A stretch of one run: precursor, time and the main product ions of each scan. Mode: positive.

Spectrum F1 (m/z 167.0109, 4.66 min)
82.9741 [6]; 84.9590 [100]; 102.9647 [6]
120.9720 [11]; 124.0837 [5]; 125.9837 [32]
143.9651 [10]; 143.9989 [14]; 145.0131 [6]
156.9433 [6]

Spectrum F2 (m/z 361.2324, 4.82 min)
90.9787 [12]; 123.1100 [4]; 179.0106 [4]
195.0164 [6]; 200.9186 [4]; 205.8763 [4]
224.9086 [3]; 243.0563 [5]; 252.9174 [8]
271.0946 [6]; 271.1422 [5]; 299.1644 [3]
307.0957 [4]; 314.3828 [7]; 317.1013 [13]
318.9947 [4]; 322.0841 [4]; 325.9994 [6]
327.9731 [4]; 332.3834 [8]; 338.9158 [6]
361.2322 [100]

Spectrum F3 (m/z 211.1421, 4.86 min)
80.9455 [6]; 86.9540 [4]; 98.0626 [8]
110.0622 [4]; 125.9868 [4]; 130.9602 [6]
138.1259 [6]; 143.9898 [7]; 155.1257 [3]
155.1575 [7]; 158.9691 [6]; 164.0229 [5]
167.9497 [8]; 168.9540 [5]; 170.9865 [6]
176.9661 [5]; 183.1494 [6]; 185.9502 [3]
187.0690 [8]; 187.1622 [7]; 193.0738 [6]
194.1129 [5]; 194.9798 [5]; 211.1400 [100]

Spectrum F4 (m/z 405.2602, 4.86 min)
77.0039 [5]; 107.9737 [7]; 118.0006 [11]
158.9632 [5]; 176.9907 [6]; 181.0144 [16]
193.1273 [5]; 254.9102 [7]; 282.8463 [4]
317.2053 [7]; 317.8850 [6]; 330.9886 [6]
338.8964 [6]; 361.3103 [7]; 361.9871 [3]
365.0515 [5]; 402.1436 [3]; 405.2593 [100]

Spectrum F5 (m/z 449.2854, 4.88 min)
132.9966 [10]; 176.9376 [9]; 198.9446 [13]
199.0933 [10]; 215.9214 [13]; 222.9353 [12]
229.8789 [13]; 243.1055 [10]; 251.1002 [10]
251.1946 [10]; 271.9278 [9]; 273.9622 [14]
277.0556 [9]; 296.0130 [7]; 310.9763 [7]
318.9911 [11]; 322.9012 [10]; 337.1588 [11]
340.9422 [10]; 343.2787 [14]; 349.0302 [8]
358.9444 [9]; 359.0301 [11]; 363.0264 [10]
366.7809 [10]; 393.9346 [18]; 396.9398 [9]
449.2909 [100]

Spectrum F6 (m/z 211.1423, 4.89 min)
86.0960 [8]; 86.9557 [8]; 98.0598 [11]
110.0574 [9]; 114.0880 [6]; 125.9659 [5]
125.9847 [11]; 131.9200 [7]; 138.1333 [18]
143.9945 [9]; 147.9433 [13]; 154.0708 [13]
155.1505 [9]; 159.9718 [5]; 161.9881 [9]
168.9501 [7]; 170.9608 [8]; 176.9740 [7]
181.1367 [9]; 184.9579 [10]; 186.9651 [8]
194.8336 [8]; 194.9769 [6]; 211.1411 [100]

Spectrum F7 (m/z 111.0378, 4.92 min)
79.0154 [32]; 86.9399 [4]; 87.0015 [33]
87.0352 [6]; 87.0831 [12]; 88.0218 [100]
96.0076 [56]; 97.0054 [11]; 97.0266 [68]
98.0109 [11]; 98.0260 [8]; 99.0093 [10]
104.8670 [5]; 105.0137 [24]

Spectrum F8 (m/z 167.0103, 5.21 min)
84.9584 [100]; 102.9636 [25]; 110.0351 [11]
120.9791 [9]; 125.0448 [10]; 125.0768 [11]
125.9842 [48]; 132.0375 [11]; 143.9948 [48]
150.0663 [17]; 162.0071 [38]

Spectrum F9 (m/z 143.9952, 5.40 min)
79.0153 [45]; 84.0399 [10]; 84.9563 [10]
88.0211 [100]; 97.0263 [16]; 102.0309 [15]
111.0378 [11]

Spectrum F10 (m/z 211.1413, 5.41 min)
84.9579 [9]; 86.0950 [10]; 98.0588 [20]
116.0002 [8]; 128.0415 [8]; 137.0941 [8]
140.1398 [6]; 146.9677 [10]; 147.9877 [11]
154.0056 [5]; 158.9610 [7]; 168.1434 [11]
170.9543 [7]; 183.1482 [8]; 187.0742 [9]
200.0782 [8]; 211.1424 [100]

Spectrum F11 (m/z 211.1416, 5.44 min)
83.0200 [5]; 84.9552 [5]; 86.0961 [18]
88.9354 [4]; 90.8989 [5]; 98.0555 [6]
120.9524 [5]; 125.9873 [16]; 129.9780 [3]
136.0069 [5]; 137.9635 [5]; 138.1254 [6]
143.9924 [5]; 147.9493 [4]; 147.9920 [5]
163.0096 [5]; 168.0482 [6]; 169.0382 [4]
171.0767 [11]; 177.0162 [5]; 183.1503 [5]
186.9680 [4]; 186.9789 [5]; 211.1437 [100]

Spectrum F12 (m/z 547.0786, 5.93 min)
115.9717 [11]; 130.9833 [15]; 138.9050 [9]
148.9934 [9]; 150.9715 [16]; 167.0059 [19]
186.0110 [8]; 190.9480 [7]; 191.9022 [7]
224.9911 [25]; 226.9721 [10]; 241.0211 [42]
243.0020 [24]; 254.9388 [7]; 315.0317 [11]
340.8724 [7]; 340.9226 [8]; 371.0545 [20]
372.0429 [16]; 373.0366 [10]; 389.0739 [7]
486.1064 [19]; 488.1063 [11]; 494.3481 [8]
501.0750 [100]; 502.0724 [26]; 503.0697 [10]
545.3558 [19]

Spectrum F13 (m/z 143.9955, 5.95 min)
79.0159 [31]; 84.9565 [19]; 85.0369 [11]
88.0218 [100]; 89.0213 [12]; 97.0261 [51]
98.0478 [9]; 99.0225 [10]; 109.0358 [14]
109.9352 [5]; 110.8454 [7]; 111.0382 [48]
134.0143 [11]; 137.9691 [8]

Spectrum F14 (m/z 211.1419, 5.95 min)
86.0951 [16]; 88.9495 [5]; 98.0591 [7]
125.9642 [7]; 137.0664 [7]; 146.0258 [9]
147.9899 [6]; 150.9998 [7]; 154.0724 [11]
155.1491 [5]; 161.9989 [12]; 166.0224 [8]
168.0225 [11]; 168.0723 [5]; 172.9489 [8]
177.9875 [6]; 183.1460 [12]; 188.0318 [6]
193.0284 [8]; 211.1435 [100]

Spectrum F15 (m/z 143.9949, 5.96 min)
79.0154 [71]; 82.0201 [11]; 84.9578 [11]
85.0377 [27]; 88.0217 [100]; 88.0426 [9]
91.0270 [8]; 97.0281 [55]; 100.0314 [47]
101.9373 [10]; 111.0365 [16]; 120.0424 [15]
121.9673 [11]; 122.0144 [6]

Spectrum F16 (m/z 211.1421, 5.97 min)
80.9460 [4]; 84.9575 [14]; 86.0949 [9]
90.9015 [5]; 118.0328 [10]; 125.9806 [7]
138.1251 [5]; 143.9923 [6]; 148.9405 [4]
149.9324 [4]; 151.0024 [8]; 154.0734 [13]
164.0417 [6]; 167.0328 [7]; 183.1449 [7]
184.1567 [5]; 186.9607 [8]; 189.9548 [6]
211.1437 [100]

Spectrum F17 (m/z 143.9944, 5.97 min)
79.0161 [78]; 84.9572 [7]; 85.0375 [4]
88.0218 [100]; 90.0194 [14]; 97.0249 [17]
102.0303 [6]; 121.9628 [11]; 122.0187 [5]

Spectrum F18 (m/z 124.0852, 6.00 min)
80.0478 [6]; 84.9573 [6]; 88.0181 [3]
97.0276 [8]; 97.0753 [7]; 99.0232 [5]
124.0850 [100]

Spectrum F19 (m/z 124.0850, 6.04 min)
82.0182 [8]; 84.9558 [16]; 88.0225 [9]
91.0258 [6]; 94.0086 [5]; 95.0291 [6]
97.0249 [4]; 100.0310 [12]; 102.0262 [6]
102.9677 [4]; 124.0840 [100]

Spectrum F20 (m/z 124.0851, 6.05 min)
88.0211 [13]; 96.0432 [9]; 124.0856 [100]

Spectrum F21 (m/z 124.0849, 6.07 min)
80.0456 [17]; 84.9577 [9]; 88.0143 [14]
88.0562 [12]; 97.0262 [13]; 100.0323 [11]
124.0860 [100]

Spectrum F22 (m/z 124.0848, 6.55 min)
88.0227 [9]; 91.9477 [4]; 97.0262 [12]
100.9631 [3]; 102.9675 [8]; 124.0850 [100]

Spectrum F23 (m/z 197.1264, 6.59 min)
84.0229 [6]; 84.9545 [6]; 99.0609 [9]
100.0733 [7]; 101.9330 [4]; 102.9476 [11]
110.9767 [7]; 116.9684 [8]; 131.9606 [6]
169.1389 [12]; 172.9756 [10]; 173.9846 [10]
197.1263 [100]

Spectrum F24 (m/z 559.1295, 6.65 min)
111.0700 [1]; 181.0465 [1]; 196.9720 [1]
223.0639 [1]; 224.0660 [1]; 225.0176 [1]
225.0547 [1]; 226.0422 [1]; 228.0350 [1]
268.9730 [1]; 269.0431 [1]; 285.0304 [1]
287.0110 [1]; 297.0927 [1]; 299.0918 [1]
301.0518 [1]; 355.9922 [1]; 356.0691 [1]
357.0650 [2]; 371.1016 [1]; 373.0949 [1]
374.1240 [1]; 463.0162 [1]; 559.1306 [100]

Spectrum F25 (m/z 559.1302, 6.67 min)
91.0564 [1]; 167.0492 [1]; 209.0128 [1]
210.0136 [1]; 223.0643 [2]; 224.0643 [2]
225.0502 [3]; 226.0412 [2]; 227.0362 [3]
267.0039 [1]; 268.9904 [1]; 270.9791 [1]
285.0132 [1]; 286.0105 [1]; 288.0523 [2]
289.0468 [1]; 299.0654 [1]; 300.0625 [1]
301.0574 [2]; 302.0611 [1]; 355.0687 [1]
356.0689 [2]; 357.0654 [3]; 358.0583 [1]
371.1067 [1]; 373.0982 [3]; 374.0957 [1]
559.1306 [100]

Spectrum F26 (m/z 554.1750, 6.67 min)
190.9973 [8]; 207.0322 [19]; 209.0105 [21]
223.0618 [84]; 224.0642 [15]; 225.0433 [100]
226.0432 [18]; 227.0213 [14]; 227.0416 [11]
265.0208 [8]; 266.9987 [21]; 268.9762 [12]
281.0484 [16]; 283.0285 [12]; 285.0060 [27]
286.0102 [13]; 287.0056 [7]; 288.0511 [8]
297.0818 [20]; 299.0599 [69]; 300.0603 [19]
301.0576 [9]; 355.0681 [75]; 356.0690 [21]
357.0688 [12]; 371.0985 [83]; 372.1009 [34]
373.0981 [16]

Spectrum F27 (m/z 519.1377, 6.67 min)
91.0566 [15]; 147.0640 [7]; 149.0437 [61]
150.0415 [10]; 165.0627 [5]; 167.0541 [54]
168.0524 [11]; 169.0452 [5]; 209.0097 [9]
223.0623 [17]; 225.0415 [16]; 239.0915 [7]
240.0948 [6]; 266.9985 [23]; 268.9797 [9]
281.0509 [18]; 283.0265 [16]; 284.0264 [8]
299.0578 [100]; 300.0600 [33]; 301.0573 [16]
344.9753 [33]; 345.9834 [7]; 359.0287 [10]
415.0346 [31]; 416.0411 [8]; 418.0242 [5]
433.0309 [6]

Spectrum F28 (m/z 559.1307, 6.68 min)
91.0561 [1]; 207.0306 [1]; 209.0145 [1]
223.0618 [4]; 224.0617 [1]; 225.0420 [3]
226.0416 [3]; 227.0410 [2]; 266.9911 [1]
270.9716 [1]; 283.0316 [1]; 287.0039 [1]
288.0472 [1]; 298.0851 [1]; 299.0650 [2]
300.0607 [2]; 301.0583 [2]; 302.0591 [1]
355.0679 [1]; 356.0698 [1]; 357.0682 [4]
358.0667 [2]; 371.0993 [2]; 372.0963 [1]
373.0962 [3]; 374.1005 [1]; 375.0899 [1]
559.1303 [100]

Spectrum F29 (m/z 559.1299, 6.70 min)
201.8736 [1]; 209.0288 [1]; 223.0626 [2]
224.0616 [1]; 225.0126 [1]; 225.0408 [3]
226.0436 [3]; 227.0389 [3]; 228.0220 [1]
270.9705 [1]; 283.0420 [1]; 285.0051 [2]
287.0042 [3]; 291.1235 [1]; 299.0655 [2]
300.0542 [2]; 301.0605 [3]; 302.0539 [1]
355.0638 [1]; 356.0691 [1]; 357.0659 [4]
358.0649 [1]; 371.0979 [1]; 372.1041 [1]
373.0921 [2]; 374.0992 [1]; 544.4579 [1]
559.1298 [100]

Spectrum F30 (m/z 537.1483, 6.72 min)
91.0589 [8]; 207.0284 [11]; 209.0113 [11]
211.0274 [9]; 223.0660 [38]; 225.0409 [54]
226.0391 [15]; 227.0178 [22]; 227.0431 [7]
266.9998 [40]; 281.0505 [13]; 282.0350 [11]
284.0348 [19]; 285.0003 [19]; 297.0721 [7]
299.0618 [36]; 300.0585 [10]; 355.0226 [12]
355.0693 [100]; 356.0722 [32]; 357.0653 [10]
359.0205 [12]; 371.0999 [63]; 372.0925 [13]
372.1395 [7]; 373.1057 [13]; 445.1577 [11]
489.9970 [8]

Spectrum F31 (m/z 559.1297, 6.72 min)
162.9009 [2]; 180.1232 [2]; 209.0083 [4]
209.0390 [2]; 224.0652 [4]; 225.0851 [3]
226.0453 [5]; 229.8671 [2]; 241.0116 [3]
267.0148 [4]; 274.0060 [2]; 281.0490 [2]
282.0443 [2]; 285.9975 [3]; 287.0092 [2]
301.0564 [5]; 335.8546 [2]; 355.0845 [2]
357.0680 [2]; 373.0939 [2]; 386.9967 [3]
426.9382 [3]; 430.0800 [3]; 448.9077 [2]
468.0190 [2]; 545.9528 [2]; 556.4434 [2]
559.1291 [100]

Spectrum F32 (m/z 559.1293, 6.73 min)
131.9654 [3]; 156.8871 [2]; 173.9970 [6]
184.8905 [3]; 203.0016 [5]; 223.0535 [3]
225.0207 [3]; 226.0576 [4]; 234.0602 [3]
242.8498 [4]; 255.0806 [3]; 287.8670 [4]
298.8494 [4]; 299.0901 [4]; 334.9218 [4]
340.9420 [3]; 346.9748 [3]; 356.0907 [3]
360.1832 [3]; 368.9397 [5]; 372.9467 [3]
377.0713 [4]; 386.8736 [3]; 395.9204 [3]
431.0802 [5]; 442.6932 [3]; 497.9427 [4]
559.1279 [100]

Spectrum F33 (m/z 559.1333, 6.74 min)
124.9215 [7]; 132.0101 [10]; 158.9587 [9]
176.8792 [7]; 223.0719 [9]; 224.0594 [10]
225.0339 [8]; 257.9341 [10]; 288.9158 [8]
325.0401 [23]; 345.8121 [9]; 357.0384 [11]
358.0650 [9]; 374.0930 [9]; 408.8820 [8]
508.2142 [7]; 551.4343 [8]; 559.1277 [100]

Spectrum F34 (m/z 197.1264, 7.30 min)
91.9639 [8]; 112.0736 [10]; 115.9627 [19]
124.1082 [9]; 133.9785 [9]; 153.1016 [5]
154.0725 [13]; 154.9610 [14]; 155.9838 [12]
156.0655 [9]; 156.9921 [9]; 157.9754 [10]
158.1608 [13]; 169.1357 [11]; 180.1056 [14]
197.1260 [100]

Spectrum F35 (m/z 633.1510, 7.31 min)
87.9761 [2]; 149.0424 [2]; 162.9995 [2]
210.0113 [2]; 212.0260 [2]; 223.0626 [2]
224.0657 [3]; 225.0511 [5]; 226.0366 [2]
227.0477 [2]; 229.1514 [2]; 269.9777 [3]
283.0284 [2]; 286.0176 [2]; 299.0915 [2]
306.9720 [2]; 350.8005 [2]; 356.0710 [3]
357.0663 [3]; 361.0234 [2]; 371.0991 [2]
373.1017 [5]; 430.0849 [2]; 437.7358 [3]
564.8165 [2]; 616.7258 [2]; 626.3866 [2]
633.1508 [100]

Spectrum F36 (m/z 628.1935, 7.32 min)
149.0445 [12]; 167.0539 [14]; 207.0324 [22]
209.0108 [20]; 223.0621 [48]; 224.0608 [22]
225.0422 [82]; 226.0460 [15]; 227.0219 [30]
266.9995 [40]; 268.9979 [9]; 281.0526 [18]
283.0244 [17]; 283.0496 [12]; 285.0097 [36]
286.0082 [13]; 287.0005 [10]; 297.0783 [13]
299.0613 [69]; 355.0696 [59]; 356.0724 [16]
357.0713 [11]; 359.0260 [19]; 371.1008 [100]
372.1004 [22]; 429.0885 [17]; 445.1129 [18]
446.1189 [10]

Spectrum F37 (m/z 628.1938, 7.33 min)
167.0537 [11]; 207.0304 [12]; 209.0106 [11]
223.0623 [52]; 224.0630 [12]; 225.0412 [77]
226.0431 [14]; 227.0210 [9]; 266.9979 [27]
267.9992 [9]; 268.9766 [11]; 281.0494 [10]
283.0267 [14]; 285.0081 [35]; 286.0066 [9]
297.0802 [19]; 299.0591 [62]; 300.0628 [15]
301.0587 [10]; 355.0696 [81]; 356.0706 [21]
357.0668 [16]; 359.0281 [13]; 371.0995 [100]
372.0994 [33]; 373.0962 [21]; 429.0860 [22]
445.1207 [14]

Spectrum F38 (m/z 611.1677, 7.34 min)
91.0568 [10]; 149.0414 [9]; 167.0534 [15]
190.9984 [9]; 207.0316 [18]; 209.0109 [10]
223.0620 [57]; 224.0621 [14]; 225.0410 [77]
226.0414 [14]; 227.0214 [10]; 266.9986 [26]
268.9777 [21]; 281.0501 [11]; 285.0076 [65]
286.0097 [14]; 287.0046 [15]; 299.0601 [51]
300.0596 [16]; 355.0680 [96]; 356.0685 [32]
357.0658 [20]; 359.0276 [23]; 371.1000 [100]
372.1011 [35]; 373.0970 [22]; 429.0897 [23]
445.1201 [16]

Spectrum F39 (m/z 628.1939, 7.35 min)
167.0540 [14]; 207.0314 [15]; 209.0086 [8]
223.0614 [55]; 224.0638 [8]; 225.0415 [83]
226.0425 [17]; 227.0341 [9]; 266.9970 [25]
268.9754 [12]; 281.0492 [11]; 283.0298 [11]
285.0097 [37]; 286.0087 [11]; 297.0800 [20]
299.0602 [54]; 300.0614 [18]; 301.0585 [10]
355.0685 [64]; 356.0692 [24]; 357.0653 [8]
359.0258 [13]; 371.1002 [100]; 372.1009 [36]
373.0937 [13]; 429.0863 [17]; 430.0833 [6]
445.1181 [19]

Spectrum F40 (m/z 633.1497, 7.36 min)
223.0615 [3]; 224.0648 [2]; 225.0416 [4]
226.0426 [1]; 227.0375 [2]; 266.9981 [1]
285.0082 [1]; 287.0060 [1]; 297.0825 [1]
298.0807 [1]; 299.0647 [2]; 300.0642 [2]
301.0563 [2]; 355.0691 [3]; 356.0679 [3]
357.0670 [5]; 358.0667 [2]; 371.1000 [2]
372.0997 [3]; 373.0973 [6]; 374.1008 [2]
375.0788 [1]; 430.0871 [1]; 431.0872 [2]
432.0834 [1]; 447.1225 [1]; 448.1128 [1]
633.1494 [100]

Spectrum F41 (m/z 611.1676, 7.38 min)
147.0685 [12]; 149.0494 [13]; 150.0594 [13]
207.0276 [15]; 209.0050 [13]; 209.0337 [13]
223.0301 [14]; 223.0652 [25]; 225.0410 [88]
230.0030 [13]; 239.0823 [13]; 240.1028 [19]
266.9949 [26]; 284.0247 [14]; 285.0051 [40]
286.0124 [20]; 286.9963 [14]; 299.0590 [35]
325.9831 [15]; 355.0695 [96]; 356.0711 [60]
357.0574 [15]; 357.0804 [15]; 371.0983 [100]
372.1035 [47]; 373.0853 [31]; 374.1046 [15]
429.0870 [23]

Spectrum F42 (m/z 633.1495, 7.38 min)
80.9456 [4]; 91.0577 [2]; 167.0551 [3]
190.9988 [2]; 209.0035 [2]; 209.0381 [3]
223.0658 [2]; 225.0378 [5]; 268.9771 [2]
283.0243 [3]; 285.0220 [5]; 286.0144 [2]
291.2072 [2]; 297.0730 [2]; 299.0613 [5]
300.0586 [3]; 301.0511 [2]; 344.0181 [2]
355.0716 [3]; 356.0754 [5]; 357.0790 [3]
371.1060 [4]; 372.1015 [7]; 373.0948 [6]
430.0911 [2]; 432.1057 [3]; 447.1273 [3]
633.1490 [100]

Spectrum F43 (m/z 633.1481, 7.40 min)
123.0056 [2]; 139.0833 [3]; 149.0423 [3]
223.0626 [3]; 224.0697 [3]; 225.0383 [3]
226.0369 [5]; 227.0347 [3]; 250.9676 [2]
254.2754 [3]; 264.8539 [5]; 266.9938 [3]
281.0483 [2]; 284.0356 [2]; 297.0782 [2]
355.0788 [5]; 356.0554 [4]; 357.0700 [7]
367.9727 [3]; 371.0973 [5]; 373.0947 [10]
396.2881 [3]; 433.0609 [3]; 455.8202 [3]
515.1151 [2]; 573.4692 [3]; 581.3389 [4]
633.1512 [100]

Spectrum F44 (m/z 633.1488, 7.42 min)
82.9408 [8]; 107.9674 [8]; 156.0209 [8]
173.9832 [8]; 223.0424 [8]; 223.0647 [8]
225.0614 [5]; 233.1223 [6]; 286.9906 [8]
298.0928 [11]; 299.0553 [9]; 334.7295 [7]
347.7997 [5]; 359.0540 [6]; 360.0190 [6]
371.0990 [7]; 373.1044 [5]; 374.0844 [7]
374.1128 [10]; 387.1148 [7]; 431.0813 [5]
433.0873 [5]; 438.7961 [8]; 470.8172 [8]
512.7545 [7]; 528.7546 [7]; 592.9898 [6]
633.1503 [100]

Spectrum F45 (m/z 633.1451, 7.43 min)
133.9958 [5]; 167.0542 [4]; 177.0860 [5]
193.0567 [5]; 202.8987 [7]; 210.0133 [6]
223.0575 [10]; 229.0124 [6]; 237.1264 [8]
267.9971 [6]; 283.0234 [5]; 288.0084 [5]
298.0903 [5]; 299.0458 [9]; 300.0661 [6]
349.8055 [6]; 357.0649 [8]; 375.2829 [6]
418.8587 [7]; 423.2357 [7]; 427.9534 [12]
430.7315 [4]; 445.1181 [4]; 448.1216 [4]
511.8244 [6]; 527.6522 [7]; 546.7066 [4]
633.1485 [100]

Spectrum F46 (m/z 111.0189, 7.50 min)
78.9975 [6]; 87.0031 [16]; 88.0027 [53]
88.0246 [6]; 96.0091 [6]; 97.0077 [100]
98.0050 [18]; 100.0114 [13]; 106.0130 [46]
107.0101 [6]

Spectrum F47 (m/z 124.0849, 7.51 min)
82.0624 [11]; 83.0221 [8]; 107.0537 [5]
124.0852 [100]

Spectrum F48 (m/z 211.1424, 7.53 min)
86.0955 [18]; 143.9671 [6]; 146.9538 [7]
146.9626 [8]; 154.0513 [9]; 155.0605 [7]
165.1405 [10]; 169.0478 [16]; 171.0939 [10]
186.9985 [5]; 211.1454 [100]

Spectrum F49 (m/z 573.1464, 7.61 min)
75.9437 [4]; 91.0599 [5]; 115.9649 [3]
195.1248 [5]; 237.0809 [3]; 239.0606 [4]
239.0793 [3]; 286.0062 [4]; 299.0613 [3]
299.1009 [3]; 300.0682 [3]; 311.8951 [4]
322.7906 [5]; 372.1018 [4]; 383.8777 [3]
388.8808 [3]; 424.7767 [4]; 448.9741 [4]
465.7815 [3]; 471.9629 [4]; 472.9888 [6]
527.9686 [6]; 528.9902 [5]; 530.8867 [4]
532.9831 [3]; 536.9907 [4]; 537.9930 [7]
573.1432 [100]

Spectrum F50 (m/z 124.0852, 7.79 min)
82.0518 [4]; 83.0596 [3]; 83.0826 [5]
88.0273 [5]; 124.0847 [100]

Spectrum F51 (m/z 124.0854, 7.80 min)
82.0521 [7]; 83.0596 [16]; 124.0859 [100]

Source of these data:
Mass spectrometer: maXis
Run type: blank
Method: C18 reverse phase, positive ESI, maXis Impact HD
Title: HMP cultures full set
